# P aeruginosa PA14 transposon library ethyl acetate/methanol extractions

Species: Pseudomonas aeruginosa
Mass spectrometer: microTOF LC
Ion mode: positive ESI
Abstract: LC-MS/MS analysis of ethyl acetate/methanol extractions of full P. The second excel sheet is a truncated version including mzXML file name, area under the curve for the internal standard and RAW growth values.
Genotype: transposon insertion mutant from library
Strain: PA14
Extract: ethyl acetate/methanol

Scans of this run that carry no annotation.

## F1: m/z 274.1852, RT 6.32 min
274.182 → 100; 175.063 → 62; 186.055 → 39; 272.165 → 16; 159.065 → 12; 176.075 → 10; 200.055 → 8; 173.083 → 7; 144.043 → 7; 188.070 → 7; 147.119 → 7; 177.072 → 7; 160.063 → 6; 187.068 → 6

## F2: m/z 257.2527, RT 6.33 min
186.057 → 100; 175.064 → 99; 176.064 → 35; 159.069 → 28; 188.065 → 28; 174.057 → 25; 147.081 → 24; 130.064 → 22; 146.062 → 22

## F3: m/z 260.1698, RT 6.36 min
175.065 → 100; 258.153 → 26; 147.072 → 24; 188.072 → 21; 176.069 → 19; 161.049 → 18; 159.065 → 15; 202.079 → 10; 146.058 → 8; 186.064 → 8; 144.051 → 8; 162.053 → 7; 160.076 → 6

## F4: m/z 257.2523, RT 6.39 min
186.057 → 100; 175.065 → 80; 200.064 → 33; 162.053 → 32; 89.057 → 24; 184.079 → 24; 147.072 → 22; 71.086 → 18; 174.066 → 17; 111.084 → 16; 198.094 → 16; 130.064 → 12

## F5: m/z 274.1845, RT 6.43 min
274.181 → 100; 175.065 → 42; 147.074 → 26; 186.055 → 18; 188.074 → 16; 272.181 → 12; 202.091 → 11; 159.068 → 9; 230.127 → 6; 176.068 → 5; 189.078 → 5; 192.005 → 5; 167.799 → 5; 172.074 → 5

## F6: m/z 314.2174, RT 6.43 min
314.213 → 100; 175.062 → 37; 188.070 → 16; 254.122 → 14; 201.084 → 14; 174.060 → 13; 202.087 → 12; 228.149 → 10; 187.065 → 8; 146.058 → 8; 212.104 → 8; 186.055 → 7; 158.061 → 7; 176.068 → 7

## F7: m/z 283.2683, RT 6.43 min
186.053 → 100; 188.068 → 36; 175.062 → 21; 184.078 → 16; 179.071 → 12; 97.067 → 12; 146.066 → 11; 154.128 → 11; 187.056 → 11; 200.078 → 11; 242.115 → 11; 185.083 → 10; 191.176 → 10; 163.150 → 8

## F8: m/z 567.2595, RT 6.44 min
294.061 → 100; 567.251 → 28; 368.357 → 17; 286.181 → 15; 295.068 → 14; 288.196 → 13; 247.229 → 12; 287.174 → 12; 256.168 → 9; 163.145 → 9; 453.236 → 9; 242.154 → 9; 244.102 → 9; 302.169 → 9

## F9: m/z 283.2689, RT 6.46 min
186.055 → 100; 175.061 → 33; 146.059 → 20; 200.071 → 18; 97.104 → 14; 184.077 → 14; 69.070 → 13; 83.086 → 13; 160.079 → 12; 183.076 → 12; 101.069 → 12; 147.065 → 12; 177.165 → 11; 132.071 → 9

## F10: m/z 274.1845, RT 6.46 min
175.063 → 100; 272.183 → 39; 185.083 → 24; 172.072 → 20; 186.048 → 20; 78.080 → 15; 146.062 → 14; 258.141 → 14; 159.068 → 14; 147.065 → 13; 176.065 → 13; 203.095 → 12; 188.068 → 11; 218.109 → 11

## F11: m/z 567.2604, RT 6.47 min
294.060 → 100; 265.254 → 21; 295.066 → 18; 266.059 → 9; 368.333 → 7; 183.059 → 7; 387.047 → 7; 247.249 → 6; 327.048 → 6; 253.046 → 5; 284.199 → 5; 271.080 → 5; 107.083 → 5; 274.174 → 5

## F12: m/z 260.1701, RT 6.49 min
260.167 → 100; 175.065 → 79; 188.071 → 27; 147.070 → 15; 146.058 → 14; 176.070 → 13; 186.060 → 12; 159.071 → 9; 148.072 → 8; 189.082 → 7; 172.076 → 6; 258.150 → 6; 184.087 → 5; 173.092 → 4

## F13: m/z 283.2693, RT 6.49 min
186.057 → 100; 175.064 → 26; 188.073 → 21; 209.080 → 18; 183.068 → 16; 202.085 → 10; 241.155 → 10; 189.076 → 7; 214.092 → 7; 229.133 → 7; 172.073 → 7; 185.083 → 7; 146.059 → 7; 95.093 → 6

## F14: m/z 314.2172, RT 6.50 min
314.213 → 100; 175.061 → 67; 188.074 → 25; 186.054 → 19; 174.058 → 16; 146.061 → 16; 184.070 → 16; 159.065 → 13; 298.194 → 13; 107.051 → 10; 312.186 → 9; 189.076 → 9; 147.065 → 9; 200.064 → 8

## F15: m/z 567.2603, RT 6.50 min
294.063 → 100; 567.253 → 40; 295.066 → 19; 368.354 → 13; 265.253 → 11; 284.170 → 10; 266.060 → 9; 311.292 → 8; 85.102 → 7; 83.086 → 7; 188.069 → 6; 199.164 → 6; 327.227 → 6; 149.136 → 5

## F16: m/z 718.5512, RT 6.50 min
577.519 → 100; 578.518 → 78; 575.498 → 63; 265.254 → 35; 576.507 → 26; 153.125 → 21; 282.279 → 20; 308.292 → 18; 85.102 → 16; 241.244 → 12; 177.166 → 11; 84.088 → 11; 327.224 → 10; 97.105 → 10

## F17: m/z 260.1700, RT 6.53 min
260.166 → 100; 175.063 → 50; 186.055 → 11; 176.066 → 11; 189.078 → 8; 147.069 → 7; 146.059 → 7; 188.070 → 5; 133.052 → 4; 200.109 → 4; 159.072 → 4; 258.159 → 3; 158.057 → 3; 198.077 → 3

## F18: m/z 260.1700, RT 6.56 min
260.167 → 100; 175.063 → 37; 188.075 → 13; 186.053 → 10; 176.069 → 8; 146.058 → 8; 147.070 → 8; 258.152 → 5; 174.058 → 3; 187.063 → 3; 198.095 → 3; 129.056 → 3; 170.094 → 3; 228.102 → 3

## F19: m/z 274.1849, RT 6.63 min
175.065 → 100; 272.192 → 66; 172.079 → 57; 188.073 → 34; 186.059 → 29; 176.071 → 27; 207.103 → 26; 146.058 → 20; 202.084 → 19; 159.070 → 19; 173.083 → 19; 178.049 → 17; 200.069 → 14; 190.068 → 13

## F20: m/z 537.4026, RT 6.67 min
537.395 → 100; 201.057 → 8; 260.169 → 8; 369.213 → 8; 369.030 → 7; 495.258 → 7; 275.200 → 6; 383.158 → 6; 258.156 → 5

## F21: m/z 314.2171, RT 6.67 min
146.062 → 100; 175.058 → 92; 188.066 → 92; 147.073 → 54; 132.047 → 44; 176.068 → 42; 148.064 → 40; 200.064 → 40; 189.087 → 38; 159.073 → 35; 284.293 → 33; 174.057 → 29; 266.171 → 29; 172.070 → 28

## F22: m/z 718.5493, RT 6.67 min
577.518 → 100; 575.502 → 34; 280.266 → 20; 308.298 → 19; 578.528 → 19; 282.287 → 17; 239.232 → 16; 237.225 → 15; 164.154 → 15; 576.493 → 14; 580.533 → 13; 675.261 → 12; 265.260 → 11; 313.280 → 11

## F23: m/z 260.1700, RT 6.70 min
175.062 → 100; 146.063 → 31; 186.055 → 26; 188.069 → 24; 159.068 → 17; 147.069 → 14; 158.062 → 12; 176.068 → 12; 162.055 → 11; 116.056 → 7; 199.073 → 6; 148.072 → 6; 200.064 → 6; 104.052 → 6

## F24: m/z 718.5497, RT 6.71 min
577.515 → 100; 579.527 → 25; 575.495 → 22; 578.526 → 20; 135.121 → 16; 265.251 → 15; 313.266 → 13; 675.272 → 13; 280.279 → 12; 239.245 → 11; 339.280 → 10; 576.502 → 10; 260.153 → 8; 107.090 → 7

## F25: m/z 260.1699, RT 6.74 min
175.062 → 100; 188.072 → 39; 146.060 → 29; 186.053 → 17; 159.067 → 15; 162.056 → 12; 147.067 → 11; 172.076 → 9; 130.064 → 7; 225.807 → 7; 118.070 → 6; 177.072 → 6; 201.084 → 6; 258.158 → 6

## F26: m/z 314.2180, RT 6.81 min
314.214 → 100; 175.067 → 21; 146.060 → 15; 202.088 → 13; 174.063 → 11; 158.054 → 9; 172.053 → 8; 186.064 → 8; 228.102 → 8; 189.076 → 8; 188.076 → 7; 161.049 → 6; 198.112 → 6; 199.064 → 6

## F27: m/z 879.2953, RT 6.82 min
471.104 → 100; 473.103 → 39; 172.115 → 17; 472.104 → 13; 116.055 → 13; 286.039 → 5; 173.117 → 4; 288.032 → 4; 128.147 → 4; 474.110 → 4; 475.098 → 4; 674.083 → 2

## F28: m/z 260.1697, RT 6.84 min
175.062 → 100; 188.069 → 40; 258.148 → 29; 176.065 → 26; 147.065 → 22; 189.075 → 20; 159.070 → 16; 146.059 → 14; 173.083 → 12; 186.063 → 11; 144.043 → 7; 162.061 → 6; 158.061 → 6; 172.095 → 5

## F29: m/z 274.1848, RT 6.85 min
175.063 → 100; 188.070 → 45; 202.087 → 45; 272.188 → 44; 172.078 → 39; 186.060 → 36; 146.064 → 23; 189.072 → 20; 160.075 → 15; 184.087 → 14; 174.049 → 13; 256.128 → 13; 198.094 → 13; 258.080 → 13

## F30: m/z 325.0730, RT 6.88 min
190.031 → 100; 172.046 → 46; 146.028 → 42; 191.035 → 37; 147.019 → 18; 161.048 → 13; 250.154 → 13; 278.136 → 12; 144.050 → 10; 200.117 → 10; 166.028 → 9; 120.044 → 9; 159.032 → 9; 160.047 → 9
